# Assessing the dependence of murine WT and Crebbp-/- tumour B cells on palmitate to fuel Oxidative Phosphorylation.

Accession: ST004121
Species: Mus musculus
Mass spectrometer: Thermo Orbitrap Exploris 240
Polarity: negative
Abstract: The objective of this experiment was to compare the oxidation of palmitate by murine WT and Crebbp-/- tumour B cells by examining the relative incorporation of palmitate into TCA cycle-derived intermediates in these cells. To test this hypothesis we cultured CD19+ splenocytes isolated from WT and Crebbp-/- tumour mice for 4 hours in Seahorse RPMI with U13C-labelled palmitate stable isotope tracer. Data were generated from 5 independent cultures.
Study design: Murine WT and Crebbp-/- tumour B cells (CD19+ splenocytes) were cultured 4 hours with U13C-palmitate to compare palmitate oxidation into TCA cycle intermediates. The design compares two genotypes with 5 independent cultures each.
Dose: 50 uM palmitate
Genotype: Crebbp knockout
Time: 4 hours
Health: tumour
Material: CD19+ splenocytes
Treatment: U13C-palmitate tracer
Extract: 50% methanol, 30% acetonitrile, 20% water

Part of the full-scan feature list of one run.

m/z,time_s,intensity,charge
217.989,542,6.6e5,-
91.022,542,5.0e5,-
347.040,542,2.6e5,1
708.061,542,1.3e5,1
320.075,542,1.2e5,-
607.033,542,1.1e5,-
459.997,542,9.5e4,-
655.120,542,9.0e4,-
324.995,542,6.8e4,-
796.140,542,6.2e4,-
485.988,542,5.5e4,-
260.089,542,5.2e4,-
223.994,542,4.5e4,-
464.097,542,4.1e4,-
444.971,542,4.0e4,-
622.997,542,3.8e4,-
218.989,542,3.6e4,-
444.032,543,6.9e5,1
340.998,543,4.5e5,-
492.119,543,2.0e5,-
161.994,543,1.9e5,-
466.014,543,1.8e5,-
318.978,543,1.2e5,-
867.090,543,1.2e5,-
165.058,543,1.1e5,1
774.157,543,1.0e5,-
849.080,543,8.3e4,-
488.059,543,7.9e4,-
601.015,543,7.1e4,-
318.987,543,7.0e4,-
241.960,543,5.9e4,-
177.040,543,4.4e4,-
201.052,543,3.7e4,-
460.006,543,3.7e4,-
295.966,544,5.5e5,-
116.929,544,4.3e5,-
422.050,544,3.5e5,-
272.883,544,3.3e5,-
704.088,544,3.2e5,1
585.051,544,2.7e5,-
195.906,544,2.6e5,-
563.069,544,2.6e5,-
845.108,544,1.9e5,-
726.071,544,1.6e5,-
239.937,544,1.6e5,-
633.138,544,1.2e5,-
313.977,544,1.1e5,-
464.006,544,9.9e4,-
391.954,544,9.1e4,-
195.969,544,8.2e4,-
373.944,544,8.0e4,-
355.933,544,6.6e4,-
296.966,544,5.7e4,-
179.992,544,4.6e4,-
889.072,544,4.2e4,-
219.062,544,4.0e4,-
297.963,544,4.0e4,-
359.008,544,3.6e4,-
180.004,545,5.2e4,-
333.059,546,4.9e5,-
297.955,546,3.0e5,-
400.990,546,3.0e5,-
219.978,546,2.1e5,-
379.008,546,1.9e5,-
661.046,546,1.8e5,-
542.009,546,1.4e5,-
683.028,546,7.9e4,-
162.993,546,6.7e4,-
140.008,546,5.7e4,-
259.971,547,3.6e5,-
357.947,547,2.9e5,-
314.880,547,2.2e5,-
449.077,547,8.6e4,-
275.936,547,5.6e4,-
204.051,547,3.9e4,-
523.999,548,4.5e5,1
672.939,548,4.3e5,-
335.966,548,3.3e5,-
574.962,548,2.9e5,-
96.960,548,1.9e5,-
455.924,548,1.8e5,-
198.918,548,1.5e5,-
377.922,548,1.2e5,-
433.942,549,5.3e5,-
770.916,549,2.9e5,-
555.865,549,2.0e5,-
651.879,549,2.0e5,-
749.856,549,1.9e5,-
653.842,549,1.6e5,-
553.901,549,1.1e5,-
868.892,549,1.1e5,-
194.939,549,1.1e5,-
751.819,549,1.1e5,-
457.888,549,7.9e4,-
727.873,550,4.6e5,-
178.884,550,2.7e5,-
194.901,550,2.0e5,-
621.976,550,1.2e5,-
849.795,550,9.4e4,-
719.953,550,7.3e4,-
788.835,550,6.2e4,-
840.984,550,5.7e4,-
810.357,550,4.5e4,-
629.896,551,6.5e5,-
91.022,551,5.0e5,-
825.850,551,2.1e5,-
176.930,551,1.2e5,-
112.040,551,1.2e5,-
612.804,551,1.1e5,-
165.058,551,1.1e5,-
776.862,551,8.9e4,-
847.833,551,6.1e4,-
73.231,551,5.7e4,-
827.292,551,5.2e4,-
185.112,551,4.6e4,-
194.956,551,4.3e4,-
839.265,551,4.1e4,-
158.925,552,7.0e5,-
791.321,552,2.8e5,-
840.310,552,2.6e5,-
298.858,552,2.2e5,-
316.869,552,2.0e5,-
880.785,552,1.8e5,-
755.341,552,1.4e5,-
804.329,552,1.4e5,-
588.858,552,8.5e4,-
853.317,552,8.3e4,-
778.304,552,7.0e4,-
634.746,552,6.9e4,-
816.301,552,6.7e4,-
201.123,552,6.1e4,-
312.060,552,6.1e4,-
288.997,552,5.6e4,-
420.021,552,5.2e4,-
154.051,552,3.9e4,-
684.831,552,7.2e5,-
135.093,552,5.1e5,-
496.863,552,1.9e5,-
322.045,552,1.8e5,-
398.886,552,1.5e5,-
514.819,552,9.7e4,-
793.799,552,7.4e4,-
767.313,552,7.0e4,-
226.930,552,6.3e4,-
280.848,552,4.2e4,-
118.051,552,3.9e4,-
73.030,553,5.1e5,-
742.333,553,1.5e5,-
708.776,553,1.3e5,-
292.912,553,1.1e5,-
889.298,553,9.5e4,-
842.787,553,8.7e4,-
717.343,553,6.7e4,-
495.867,553,6.1e4,-
397.890,553,6.0e4,-
126.056,553,5.2e4,-
686.835,553,4.2e4,-
782.808,554,4.0e5,-
392.904,554,1.9e5,-
292.913,554,1.1e5,-
490.881,554,1.0e5,-
732.722,554,8.9e4,-
815.320,554,6.7e4,-
729.316,554,6.0e4,-
416.850,554,5.8e4,-
693.345,554,5.3e4,-
706.352,554,4.4e4,-
416.843,554,4.3e4,-
135.021,555,2.9e5,-
74.025,555,1.9e5,-
806.754,555,1.7e5,-
804.791,555,1.7e5,-
132.946,555,6.0e4,-
817.745,555,5.1e4,-
744.810,555,5.0e4,-
602.991,555,4.9e4,-
115.051,555,4.7e4,-
538.819,555,4.6e4,-
301.023,555,4.2e4,-
741.386,555,4.0e4,-
166.066,555,3.7e4,-
107.050,555,3.6e4,-
176.998,555,3.6e4,-
415.845,556,9.8e4,-
839.363,556,8.1e4,-
790.375,556,5.9e4,-
755.801,556,5.2e4,-
455.924,556,4.6e4,-
140.977,556,4.2e4,-
195.997,556,3.6e4,-
652.756,557,1.4e5,-
510.847,557,9.7e4,-
722.778,557,8.6e4,-
292.935,557,8.5e4,-
198.992,557,5.0e4,-
719.767,557,5.0e4,-
820.755,557,5.0e4,-
454.976,557,4.7e4,-
197.082,557,4.0e4,-
624.800,558,1.9e5,-
